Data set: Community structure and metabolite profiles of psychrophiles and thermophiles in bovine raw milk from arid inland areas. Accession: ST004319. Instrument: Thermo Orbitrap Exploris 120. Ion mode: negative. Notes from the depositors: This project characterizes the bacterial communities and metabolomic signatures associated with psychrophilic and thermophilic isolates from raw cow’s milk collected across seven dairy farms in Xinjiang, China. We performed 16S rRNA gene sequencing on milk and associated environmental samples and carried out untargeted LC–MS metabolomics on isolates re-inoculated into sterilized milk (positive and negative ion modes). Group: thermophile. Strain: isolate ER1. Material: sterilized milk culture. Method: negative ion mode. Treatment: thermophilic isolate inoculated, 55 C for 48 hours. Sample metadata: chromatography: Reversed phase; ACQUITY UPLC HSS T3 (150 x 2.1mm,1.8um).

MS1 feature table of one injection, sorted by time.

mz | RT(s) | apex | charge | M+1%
179.0350 | 338 | 1.6e4 | - | -
359.0839 | 338 | 1.2e5 | - | -
399.0549 | 338 | 4.4e4 | - | -
214.0510 | 338 | 4.2e4 | - | -
526.1156 | 338 | 4.1e4 | - | -
875.6601 | 338 | 2.2e4 | - | -
114.0562 | 338 | 1.8e4 | - | -
649.1259 | 338 | 4.2e4 | - | -
299.2230 | 338 | 3.1e4 | - | -
334.0506 | 338 | 2.7e4 | - | -
495.2736 | 338 | 2.6e4 | - | -
826.1476 | 338 | 2.5e4 | - | -
850.6445 | 338 | 2.2e4 | - | -
534.1389 | 338 | 2.0e4 | - | -
394.0172 | 338 | 1.9e4 | - | -
629.3037 | 338 | 1.9e4 | - | -
669.0855 | 338 | 1.5e4 | - | -
160.9762 | 338 | 1.3e4 | - | -
118.9269 | 339 | 7.1e4 | - | -
213.8799 | 339 | 5.2e4 | - | -
527.0913 | 339 | 2.7e4 | - | -
361.0809 | 339 | 2.3e4 | - | -
375.2567 | 339 | 2.0e4 | - | -
156.9779 | 339 | 1.8e4 | - | -
564.3451 | 339 | 1.8e4 | - | -
645.3803 | 339 | 2.4e4 | - | -
545.1027 | 339 | 2.3e4 | - | -
571.3376 | 339 | 2.3e4 | - | -
614.1449 | 339 | 2.0e4 | - | -
280.2365 | 339 | 1.3e4 | - | -
459.2029 | 339 | 1.0e5 | 1 | 35
315.2543 | 339 | 5.1e4 | - | -
876.6581 | 339 | 2.5e4 | - | -
137.9867 | 339 | 2.5e4 | - | -
112.0517 | 339 | 2.2e4 | - | -
697.3922 | 340 | 9.5e4 | 1 | 39
421.9795 | 340 | 3.5e4 | - | -
131.0351 | 340 | 2.2e4 | - | -
337.1847 | 340 | 2.2e4 | - | -
854.5909 | 340 | 2.1e4 | - | -
747.5672 | 340 | 2.0e4 | - | -
356.1715 | 340 | 1.9e4 | - | -
672.4691 | 340 | 1.8e4 | - | -
484.0448 | 340 | 1.8e4 | - | -
281.0457 | 340 | 6.3e4 | - | -
125.9001 | 340 | 6.0e4 | - | -
395.2436 | 340 | 5.5e4 | - | -
615.3538 | 340 | 4.6e4 | - | -
463.3277 | 340 | 3.6e4 | - | -
657.0115 | 340 | 2.6e4 | - | -
142.0510 | 340 | 2.3e4 | - | -
134.8914 | 340 | 2.0e4 | - | -
236.1054 | 340 | 1.8e4 | - | -
820.5639 | 340 | 1.8e4 | - | -
178.0510 | 340 | 1.5e4 | - | -
525.1157 | 340 | 1.0e5 | - | -
431.2210 | 340 | 3.0e4 | - | -
370.3408 | 340 | 2.6e4 | - | -
201.9062 | 340 | 2.4e4 | - | -
242.1763 | 340 | 2.0e4 | - | -
114.9364 | 340 | 1.5e4 | - | -
755.3388 | 341 | 8.6e4 | 1 | 45
598.0456 | 341 | 5.6e4 | - | -
379.1916 | 341 | 5.3e4 | - | -
288.0447 | 341 | 2.8e4 | - | -
721.4059 | 341 | 2.0e4 | - | -
491.0902 | 341 | 9.5e4 | - | -
583.0272 | 341 | 9.3e4 | 1 | 21
581.0327 | 341 | 6.6e4 | - | -
660.2716 | 341 | 6.0e4 | 1 | 49
542.3351 | 341 | 4.8e4 | - | -
588.3400 | 341 | 3.5e4 | - | -
409.2448 | 341 | 2.7e4 | - | -
673.3940 | 341 | 2.6e4 | - | -
833.3170 | 341 | 2.0e4 | - | -
885.5544 | 341 | 1.6e4 | - | -
501.0707 | 341 | 1.7e5 | - | -
483.0477 | 341 | 3.7e4 | - | -
929.1957 | 341 | 3.6e4 | - | -
382.9880 | 341 | 3.2e4 | - | -
256.0940 | 341 | 2.9e4 | - | -
705.3753 | 341 | 2.9e4 | - | -
647.3153 | 341 | 2.2e4 | - | -
176.8952 | 341 | 1.7e4 | - | -
313.2386 | 341 | 1.6e5 | 1 | 19
578.3122 | 341 | 1.3e5 | 1 | 38
605.3309 | 341 | 6.6e4 | 1 | 40
503.0636 | 341 | 4.9e4 | - | -
517.2611 | 341 | 2.5e4 | - | -
466.0572 | 341 | 2.4e4 | - | -
891.1741 | 341 | 2.2e4 | - | -
121.9997 | 341 | 2.1e4 | - | -
324.0219 | 341 | 2.0e4 | - | -
583.2985 | 341 | 2.0e4 | - | -
471.2138 | 341 | 1.9e4 | - | -
323.2230 | 341 | 1.9e4 | - | -
413.1963 | 341 | 1.4e4 | - | -
597.0448 | 342 | 1.2e5 | - | -
309.1714 | 342 | 6.7e4 | - | -
290.0496 | 342 | 2.4e4 | - | -
747.5200 | 342 | 2.2e4 | - | -
137.9867 | 342 | 3.2e4 | - | -
334.1084 | 342 | 2.5e4 | - | -
381.3375 | 342 | 2.3e4 | - | -
778.5611 | 342 | 2.3e4 | - | -
159.0299 | 342 | 1.9e4 | - | -
642.2692 | 342 | 1.7e4 | - | -
425.1092 | 342 | 1.2e5 | 1 | 38
320.0389 | 342 | 1.1e5 | - | -
405.1709 | 342 | 8.2e4 | 1 | 34
602.0713 | 342 | 7.0e4 | - | -
410.1620 | 342 | 4.7e4 | - | -
805.3009 | 342 | 4.6e4 | 1 | 59
299.0267 | 342 | 4.2e4 | - | -
685.2758 | 342 | 4.0e4 | 1 | 53
657.4600 | 342 | 3.5e4 | - | -
313.0719 | 342 | 3.4e4 | - | -
465.1039 | 342 | 3.4e4 | - | -
475.1147 | 342 | 3.0e4 | - | -
499.1495 | 342 | 2.6e4 | - | -
130.9987 | 342 | 2.2e4 | - | -
744.5549 | 342 | 2.1e4 | - | -
484.0450 | 342 | 2.0e4 | - | -
788.2922 | 342 | 1.9e4 | - | -
642.0916 | 342 | 1.7e4 | - | -
727.3233 | 343 | 1.7e5 | 1 | 53
172.9580 | 343 | 1.6e5 | - | -
393.1719 | 343 | 6.8e4 | - | -
383.1427 | 343 | 5.2e4 | - | -
435.8361 | 343 | 5.0e4 | - | -
433.8390 | 343 | 3.1e4 | - | -
301.2386 | 343 | 3.0e4 | - | -
429.1965 | 343 | 2.1e4 | - | -
194.9119 | 343 | 2.0e4 | - | -
645.1508 | 343 | 1.9e4 | - | -
255.1968 | 343 | 1.6e4 | - | -
553.1774 | 343 | 7.7e4 | - | -
875.4818 | 343 | 3.7e4 | - | -
484.2776 | 343 | 3.1e4 | - | -
543.0804 | 343 | 2.0e4 | - | -
475.0344 | 343 | 1.6e4 | - | -
385.1397 | 343 | 2.3e4 | - | -
196.9844 | 343 | 2.1e4 | - | -
355.2239 | 343 | 2.0e4 | - | -
327.2906 | 343 | 1.8e4 | - | -
123.9022 | 344 | 1.1e5 | - | -
827.1629 | 344 | 4.7e4 | - | -
393.1035 | 344 | 4.7e4 | - | -
507.3542 | 344 | 3.2e4 | - | -
653.2708 | 344 | 3.0e4 | - | -
361.1665 | 344 | 2.2e4 | - | -
214.8595 | 344 | 2.1e4 | - | -
199.8511 | 344 | 2.1e4 | - | -
674.1106 | 344 | 1.8e4 | - | -
156.9780 | 344 | 1.3e4 | - | -
483.2739 | 344 | 7.3e4 | - | -
929.5960 | 344 | 6.9e4 | 1 | 59
773.2955 | 344 | 5.9e4 | 1 | 53
755.2841 | 344 | 4.9e4 | 1 | 65
291.0005 | 344 | 3.9e4 | - | -
278.2208 | 344 | 2.9e4 | - | -
639.0009 | 344 | 2.7e4 | - | -
890.1599 | 344 | 2.1e4 | - | -
330.9988 | 344 | 2.1e4 | - | -
211.0986 | 344 | 2.0e4 | - | -
311.2230 | 344 | 1.0e5 | - | -
173.8289 | 344 | 5.6e4 | - | -
527.1138 | 344 | 2.9e4 | - | -
619.2750 | 344 | 2.3e4 | - | -
487.3435 | 344 | 2.8e4 | - | -
327.1638 | 344 | 2.6e4 | - | -
702.5079 | 344 | 2.1e4 | - | -
356.3255 | 344 | 1.9e4 | - | -
142.0510 | 344 | 1.9e4 | - | -
767.5438 | 344 | 1.7e4 | - | -
335.0495 | 344 | 1.6e4 | - | -
799.3652 | 345 | 3.4e4 | - | -
672.4696 | 345 | 2.4e4 | - | -
586.0820 | 345 | 2.3e4 | - | -
144.0456 | 345 | 2.3e4 | - | -
593.0643 | 345 | 1.9e4 | - | -
200.8591 | 345 | 1.5e4 | - | -
482.0464 | 345 | 1.0e5 | - | -
309.2073 | 345 | 5.6e4 | - | -
469.2116 | 345 | 2.9e4 | - | -
503.0547 | 345 | 2.8e4 | - | -
439.2126 | 345 | 2.6e4 | - | -
312.2261 | 345 | 2.4e4 | - | -
155.9940 | 345 | 1.6e4 | - | -
173.9576 | 345 | 2.5e4 | - | -
329.1526 | 345 | 2.4e4 | - | -
419.0506 | 345 | 2.4e4 | - | -
229.1094 | 345 | 2.3e4 | - | -
459.0445 | 345 | 1.9e4 | - | -
194.0823 | 346 | 4.7e4 | - | -
193.0870 | 346 | 3.8e4 | - | -
551.3810 | 346 | 2.9e4 | - | -
183.0048 | 346 | 2.5e4 | - | -
542.0787 | 346 | 2.3e4 | - | -
241.1809 | 346 | 2.0e4 | - | -
571.3369 | 346 | 1.8e4 | - | -
327.2543 | 346 | 5.0e4 | - | -
313.1811 | 346 | 4.7e4 | - | -
345.2646 | 346 | 4.1e4 | - | -
194.8558 | 346 | 2.5e4 | - | -
236.1418 | 346 | 2.0e4 | - | -
473.2425 | 346 | 1.8e4 | - | -
112.9880 | 346 | 1.7e4 | - | -
213.0257 | 346 | 1.4e4 | - | -
360.2755 | 346 | 3.7e4 | - | -
692.1372 | 346 | 2.4e4 | - | -
215.8769 | 346 | 2.4e4 | - | -
237.9165 | 346 | 2.0e4 | - | -
305.0818 | 346 | 1.7e4 | - | -
398.3720 | 347 | 3.4e4 | - | -
433.1930 | 347 | 3.3e4 | - | -
137.9867 | 347 | 2.3e4 | - | -
576.2929 | 347 | 2.0e4 | - | -
697.3921 | 347 | 1.1e5 | 1 | 51
647.0397 | 347 | 9.3e4 | 1 | 28
409.2357 | 347 | 7.9e4 | - | -
522.0662 | 347 | 4.0e4 | - | -
700.4376 | 347 | 3.7e4 | - | -
490.1866 | 347 | 3.0e4 | - | -
747.5658 | 347 | 2.6e4 | - | -
271.1201 | 347 | 2.5e4 | - | -
140.9830 | 347 | 2.3e4 | - | -
112.0518 | 347 | 2.0e4 | - | -
397.1082 | 347 | 1.8e4 | - | -
367.1213 | 347 | 1.7e4 | - | -
565.0805 | 347 | 1.5e5 | - | -
548.2984 | 347 | 3.5e4 | - | -
330.9984 | 347 | 2.9e4 | - | -
403.3065 | 347 | 2.7e4 | - | -
130.9987 | 347 | 2.4e4 | - | -
300.9991 | 347 | 2.4e4 | - | -
590.1228 | 347 | 2.2e4 | - | -
146.9612 | 347 | 1.7e4 | - | -
785.4747 | 347 | 1.0e5 | 1 | 59
675.0334 | 347 | 4.4e4 | - | -
142.9290 | 347 | 3.8e4 | - | -
323.2230 | 347 | 3.4e4 | - | -
529.3156 | 347 | 2.4e4 | - | -
393.0167 | 348 | 7.7e4 | - | -
555.1030 | 348 | 5.8e4 | - | -
421.1550 | 348 | 5.5e4 | - | -
855.4229 | 348 | 4.9e4 | 1 | 62
567.0769 | 348 | 3.9e4 | - | -
600.3907 | 348 | 3.5e4 | - | -
256.0721 | 348 | 3.2e4 | - | -
408.1902 | 348 | 2.6e4 | - | -
178.0510 | 348 | 2.2e4 | - | -
741.3395 | 348 | 2.1e4 | - | -
674.4822 | 348 | 1.9e4 | - | -
324.0216 | 348 | 1.7e4 | - | -
719.3914 | 348 | 8.0e4 | 1 | 46
729.4207 | 348 | 3.1e4 | - | -
419.0506 | 348 | 2.3e4 | - | -
759.2815 | 348 | 4.4e4 | - | -
746.4109 | 348 | 2.7e4 | - | -
692.5396 | 348 | 2.4e4 | - | -
239.0775 | 348 | 1.5e4 | - | -
341.3061 | 349 | 1.8e5 | - | -
891.1754 | 349 | 4.6e4 | - | -
475.1987 | 349 | 4.1e4 | - | -
629.3691 | 349 | 4.1e4 | - | -
349.0077 | 349 | 3.0e4 | - | -
171.1391 | 349 | 3.0e4 | - | -
854.5914 | 349 | 2.8e4 | - | -
603.0718 | 349 | 2.7e4 | - | -
468.1232 | 349 | 2.6e4 | - | -
183.1026 | 349 | 1.8e4 | - | -
929.1951 | 349 | 1.8e4 | - | -
457.0246 | 349 | 1.4e5 | 1 | 39
112.9551 | 349 | 3.9e4 | - | -
258.0520 | 349 | 3.7e4 | - | -
341.2697 | 349 | 3.7e4 | - | -
539.1275 | 349 | 3.5e4 | - | -
766.5389 | 349 | 2.6e4 | - | -
606.2983 | 349 | 2.4e4 | - | -
469.2116 | 349 | 2.0e4 | - | -
889.4957 | 349 | 5.6e4 | 1 | 62
884.5377 | 349 | 5.1e4 | - | -
411.3843 | 349 | 4.3e4 | - | -
868.6446 | 349 | 2.7e4 | - | -
604.0703 | 349 | 2.1e4 | - | -
242.1763 | 349 | 2.1e4 | - | -
342.3094 | 349 | 5.9e4 | - | -
585.0812 | 349 | 4.6e4 | - | -
745.5015 | 349 | 2.0e4 | - | -
152.0354 | 349 | 1.9e4 | - | -
578.1838 | 349 | 1.9e4 | - | -
509.2889 | 350 | 1.5e5 | 1 | 30
860.5350 | 350 | 1.4e5 | 1 | 63
737.1310 | 350 | 5.7e4 | 1 | 60
348.0113 | 350 | 4.5e4 | - | -
507.2749 | 350 | 3.2e4 | - | -
570.2610 | 350 | 3.1e4 | - | -
528.3202 | 350 | 2.1e4 | - | -
329.1091 | 350 | 2.1e4 | - | -
727.0679 | 350 | 1.8e4 | - | -
965.3986 | 350 | 1.5e5 | 1 | 53
544.1024 | 350 | 8.7e4 | 1 | 27
561.0234 | 350 | 3.8e4 | - | -
653.3017 | 350 | 3.1e4 | - | -
506.1205 | 350 | 2.8e4 | - | -
427.2032 | 350 | 2.6e4 | - | -
629.3031 | 350 | 2.5e4 | - | -
278.2208 | 350 | 2.2e4 | - | -
576.0531 | 350 | 1.5e5 | - | -
947.3876 | 350 | 1.3e5 | 1 | 72
449.1734 | 350 | 1.2e5 | 1 | 26
547.2835 | 350 | 1.1e5 | 1 | 43
489.1302 | 350 | 9.4e4 | - | -
389.2909 | 350 | 5.7e4 | - | -
817.5580 | 350 | 4.5e4 | - | -
655.3049 | 350 | 4.1e4 | - | -
553.2704 | 350 | 4.0e4 | - | -
244.9855 | 350 | 3.6e4 | - | -
730.5763 | 350 | 2.8e4 | - | -
543.2410 | 350 | 2.7e4 | - | -
419.3299 | 350 | 2.3e4 | - | -
583.0284 | 350 | 2.3e4 | - | -
177.0405 | 350 | 1.8e4 | - | -
299.2232 | 350 | 1.7e4 | - | -
211.1340 | 351 | 5.4e4 | - | -
161.9358 | 351 | 2.8e4 | - | -
443.2467 | 351 | 2.3e4 | - | -
145.0507 | 351 | 2.0e4 | - | -
258.9992 | 351 | 3.1e4 | - | -
210.9317 | 351 | 2.8e4 | - | -
747.5662 | 351 | 2.7e4 | - | -
513.1219 | 351 | 2.7e4 | - | -
655.1613 | 351 | 2.7e4 | - | -
271.1200 | 351 | 2.6e4 | - | -
288.0443 | 351 | 1.9e4 | - | -
733.4062 | 351 | 4.3e4 | - | -
299.0265 | 351 | 3.6e4 | - | -
605.0443 | 351 | 3.1e4 | - | -
398.3720 | 351 | 3.0e4 | - | -
419.0507 | 351 | 2.9e4 | - | -
528.1822 | 351 | 2.9e4 | - | -
387.1144 | 351 | 2.6e4 | - | -
609.4562 | 351 | 2.2e4 | - | -
131.0351 | 351 | 2.2e4 | - | -
347.0106 | 352 | 1.6e5 | - | -
529.3050 | 352 | 1.2e5 | 1 | 31
453.1989 | 352 | 1.1e5 | - | -
592.3279 | 352 | 6.5e4 | - | -
382.9879 | 352 | 3.0e4 | - | -
146.9660 | 352 | 2.9e4 | - | -
582.0333 | 352 | 2.9e4 | - | -
603.0725 | 352 | 2.7e4 | - | -
269.0457 | 352 | 2.4e4 | - | -
229.1094 | 352 | 1.7e4 | - | -
739.0468 | 352 | 7.6e4 | 1 | 30
674.2870 | 352 | 2.6e4 | - | -
629.0930 | 352 | 8.2e4 | - | -
533.2278 | 352 | 2.9e4 | - | -
309.2073 | 352 | 2.7e4 | - | -
380.2728 | 352 | 2.5e4 | - | -
656.1121 | 352 | 1.6e5 | 1 | 22
497.2895 | 352 | 5.8e4 | - | -
631.0907 | 352 | 4.4e4 | - | -
329.1525 | 352 | 2.5e4 | - | -
181.0718 | 352 | 2.3e4 | - | -
137.9867 | 352 | 2.3e4 | - | -
540.0762 | 353 | 5.7e4 | - | -
711.0518 | 353 | 5.3e4 | - | -
621.2724 | 353 | 2.7e4 | - | -
667.1005 | 353 | 2.5e4 | - | -
600.0434 | 353 | 1.8e4 | - | -
323.2231 | 353 | 1.0e5 | 1 | 19
573.3320 | 353 | 6.3e4 | - | -
242.0823 | 353 | 4.4e4 | - | -
239.0671 | 353 | 2.8e4 | - | -
561.0235 | 353 | 2.6e4 | - | -
647.4661 | 353 | 2.9e4 | - | -
713.4390 | 353 | 2.6e4 | - | -
717.5270 | 353 | 2.0e4 | - | -
547.0758 | 353 | 1.8e4 | - | -
407.1868 | 354 | 1.1e5 | 1 | 28
345.0316 | 354 | 4.8e4 | - | -
419.2110 | 354 | 4.5e4 | - | -
545.0780 | 354 | 4.2e4 | - | -
179.1078 | 354 | 3.6e4 | - | -
692.1363 | 354 | 2.8e4 | - | -
308.9927 | 354 | 2.5e4 | - | -
769.1148 | 354 | 2.5e4 | - | -
300.9995 | 354 | 2.3e4 | - | -
435.2519 | 354 | 4.6e4 | - | -
342.1988 | 354 | 4.0e4 | - | -
669.0861 | 354 | 2.7e4 | - | -
406.1742 | 354 | 2.5e4 | - | -
741.3393 | 354 | 1.3e5 | 1 | 54
617.3581 | 354 | 3.5e4 | - | -
554.1792 | 354 | 3.5e4 | - | -
801.3053 | 354 | 3.2e4 | - | -
819.3155 | 354 | 3.2e4 | - | -
121.9997 | 354 | 3.1e4 | - | -
